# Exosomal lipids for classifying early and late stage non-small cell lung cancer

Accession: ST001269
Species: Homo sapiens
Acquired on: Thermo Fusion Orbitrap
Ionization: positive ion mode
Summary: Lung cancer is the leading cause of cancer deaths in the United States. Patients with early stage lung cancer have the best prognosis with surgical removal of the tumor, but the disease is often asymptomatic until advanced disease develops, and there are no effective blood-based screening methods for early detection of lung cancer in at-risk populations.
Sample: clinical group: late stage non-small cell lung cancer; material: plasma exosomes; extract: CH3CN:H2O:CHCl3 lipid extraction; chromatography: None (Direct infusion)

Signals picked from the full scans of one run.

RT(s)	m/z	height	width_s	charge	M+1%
246	194.126	4.5e5	22	-	-
246	291.136	4.0e5	22	-	-
246	253.180	3.1e5	27	-	-
246	820.525	2.8e5	48	-	-
246	599.444	2.7e5	44	-	-
246	663.548	2.6e5	156	-	-
246	548.504	2.6e5	59	-	-
246	220.182	2.3e5	38	-	-
246	205.159	2.3e5	59	-	-
246	948.801	2.3e5	221	-	-
246	236.177	2.3e5	27	-	-
246	167.070	2.2e5	97	-	-
246	446.888	2.1e5	70	-	-
246	1292.206	2.1e5	124	-	-
246	797.529	2.0e5	27	-	-
246	244.191	1.9e5	108	-	-
246	331.224	1.9e5	22	-	-
246	960.895	1.8e5	118	-	-
246	941.699	1.5e5	65	-	-
263	201.968	4.4e2	35	-	-
263	777.013	3.6e2	35	-	-
263	201.082	3.1e2	65	-	-
269	202.078	6.0e5	23	-	-
269	203.085	7.0e4	41	1	18
269	204.084	9.7e3	65	-	-
269	173.449	1.5e3	18	-	-
269	198.046	2.9e2	53	-	-
275	202.078	6.1e5	29	-	-
275	200.062	1.5e3	35	-	-
275	1214.465	8.6e2	53	-	-
275	345.334	7.6e2	65	-	-
275	345.335	3.2e2	65	-	-
280	215.073	1.9e3	65	-	-
280	190.073	8.8e2	65	-	-
280	202.088	2.8e2	35	-	-
286	204.093	8.3e3	53	1	17
286	1214.001	6.5e2	59	-	-
286	1214.545	5.9e2	41	-	-
286	1214.555	5.7e2	41	-	-
286	345.331	2.8e2	65	-	-
292	1214.525	8.0e2	41	-	-
292	202.082	6.7e2	65	-	-
292	776.998	5.4e2	47	-	-
292	345.466	4.0e2	41	-	-
298	200.062	1.5e3	23	-	-
298	1213.986	8.0e2	41	-	-
298	218.073	6.7e2	65	-	-
298	345.313	4.4e2	41	-	-
298	187.061	2.2e2	41	-	-
304	203.081	1.0e5	29	-	-
304	1214.049	1.2e3	41	-	-
304	959.255	4.7e2	41	-	-
304	776.988	4.1e2	47	-	-
304	202.184	3.4e2	53	-	-
304	1585.702	3.4e2	47	-	-
310	189.070	3.9e3	65	-	-
310	202.074	1.0e3	65	-	-
310	190.065	9.3e2	65	-	-
310	1214.301	8.8e2	47	-	-
316	202.081	1.5e3	59	-	-
316	192.093	1.1e3	65	-	-
316	202.080	1.0e3	59	-	-
316	1213.884	9.2e2	53	2	111
316	951.877	2.9e2	47	-	-
316	642.128	2.6e2	41	-	-
339	634.453	1.6e6	33	1	32
339	590.426	1.5e6	33	1	32
339	678.479	1.4e6	38	1	34
339	546.400	1.2e6	33	1	32
339	722.505	1.1e6	38	1	34
339	502.374	1.0e6	33	1	25
339	924.801	8.9e5	22	-	-
339	458.348	7.6e5	27	1	21
339	766.531	6.4e5	44	1	44
339	907.772	5.9e5	22	-	-
339	353.136	5.6e5	27	-	-
339	419.316	4.9e5	27	-	-
339	853.797	3.2e5	162	-	-
339	414.321	3.0e5	38	-	-
339	427.378	2.9e5	27	-	-
339	444.405	2.7e5	22	-	-
339	399.251	2.5e5	33	-	-
339	594.494	2.3e5	22	-	-
339	458.322	1.5e5	38	-	-
344	590.392	6.5e5	33	-	-
344	932.864	3.6e5	44	-	-
344	811.561	2.1e5	44	-	-
344	423.275	1.7e5	43	-	-
344	1339.203	1.5e5	91	-	-
344	898.610	1.5e5	54	-	-
344	732.610	1.4e5	22	-	-
349	903.820	3.3e6	27	-	-
349	491.579	2.7e5	285	-	-
349	766.502	2.5e5	59	-	-
349	909.780	1.4e5	27	-	-
355	810.601	6.4e6	48	-	-
355	898.786	3.6e6	97	-	-
355	851.789	3.2e6	188	-	-
355	785.588	1.6e6	38	-	-
355	924.801	1.0e6	38	-	-
355	836.616	3.8e5	102	-	-
355	909.787	2.5e5	54	-	-
355	635.421	1.9e5	70	-	-
355	488.872	1.7e5	59	-	-
355	621.393	1.7e5	86	-	-
355	744.554	1.4e5	32	-	-
355	1318.222	1.4e5	27	-	-
360	796.739	3.6e5	145	1	58
360	650.097	2.0e5	215	-	-
360	1340.206	1.5e5	54	-	-
360	952.833	1.4e5	38	-	-
360	533.842	1.4e5	38	-	-
360	801.684	1.4e5	43	-	-
360	826.777	1.3e5	32	-	-
360	881.833	1.2e5	38	-	-
366	556.860	2.0e5	59	-	-
366	624.847	2.0e5	43	-	-
366	502.339	1.8e5	65	-	-
366	808.576	1.7e5	54	-	-
366	480.573	1.6e5	59	-	-
371	897.731	6.9e5	48	-	-
371	789.619	4.1e5	65	-	-
371	664.772	2.1e5	134	-	-
371	606.071	1.8e5	75	-	-
371	733.557	1.7e5	129	-	-
371	372.101	1.6e5	48	-	-
371	875.710	1.4e5	70	-	-
376	924.750	2.0e5	145	-	-
376	648.577	1.4e5	48	-	-
382	788.672	1.9e5	140	-	-
382	601.645	1.8e5	156	-	-
387	761.588	2.4e6	65	-	-
387	808.585	1.6e6	81	-	-
387	820.739	1.4e6	156	-	-
387	909.787	2.3e5	70	-	-
387	836.770	1.6e5	113	-	-
387	899.801	1.5e5	54	-	-
387	817.711	1.4e5	48	-	-
392	903.820	3.3e6	86	-	-
392	785.588	1.7e6	65	-	-
392	548.504	6.1e5	43	1	35
392	620.746	1.9e5	91	-	-
392	389.257	1.7e5	226	-	-
392	352.321	1.4e5	48	-	-
398	766.505	3.3e5	70	-	-
398	513.843	2.3e5	81	-	-
398	557.870	1.9e5	70	-	-
398	867.684	1.9e5	97	-	-
398	766.831	1.8e5	113	-	-
398	898.777	1.8e5	76	-	-
398	737.546	1.8e5	43	-	-
398	283.175	1.5e5	91	-	-
398	782.558	1.5e5	43	-	-
398	1318.222	1.3e5	43	-	-
403	895.715	1.0e6	156	1	56
403	893.700	4.4e5	151	1	65
403	472.275	1.5e5	43	-	-
409	687.548	5.3e5	151	1	52
409	921.731	4.2e5	156	1	66
409	923.746	3.8e5	161	-	-
409	871.715	3.4e5	134	1	56
409	579.883	2.0e5	140	-	-
409	917.699	1.8e5	43	-	-
409	590.902	1.6e5	102	-	-
409	511.829	1.3e5	32	-	-
414	897.731	8.6e5	102	1	58
414	813.620	5.7e5	102	-	-
414	711.548	3.2e5	124	1	51
414	919.715	2.8e5	199	1	75
414	376.298	2.8e5	199	-	-
414	870.703	2.0e5	151	-	-
414	502.348	1.9e5	173	-	-
414	759.638	1.8e5	140	-	-
414	423.275	1.7e5	65	-	-
414	244.191	1.7e5	210	-	-
414	916.833	1.5e5	113	-	-
414	518.320	1.5e5	172	-	-
414	272.258	1.2e5	59	-	-
419	546.374	2.4e5	264	-	-
419	532.359	1.9e5	54	-	-
419	796.730	1.7e5	108	-	-
425	810.601	6.3e6	38	-	-
425	634.928	1.5e5	97	-	-
430	924.801	1.0e6	32	-	-
430	907.772	6.4e5	54	-	-
430	1292.206	1.7e5	156	-	-
430	757.557	1.6e5	32	-	-
435	491.329	2.8e5	204	-	-
435	502.837	1.9e5	124	-	-
435	480.322	1.8e5	134	-	-
446	836.616	3.4e5	22	-	-
446	590.639	2.7e5	258	-	-
446	557.870	2.5e5	54	-	-
452	909.784	2.2e5	102	-	-
452	572.335	1.2e5	48	-	-
457	785.588	1.5e6	32	-	-
457	590.392	5.6e5	32	-	-
457	599.380	2.0e5	86	-	-
457	751.562	1.9e5	54	-	-
457	1340.206	1.4e5	48	-	-
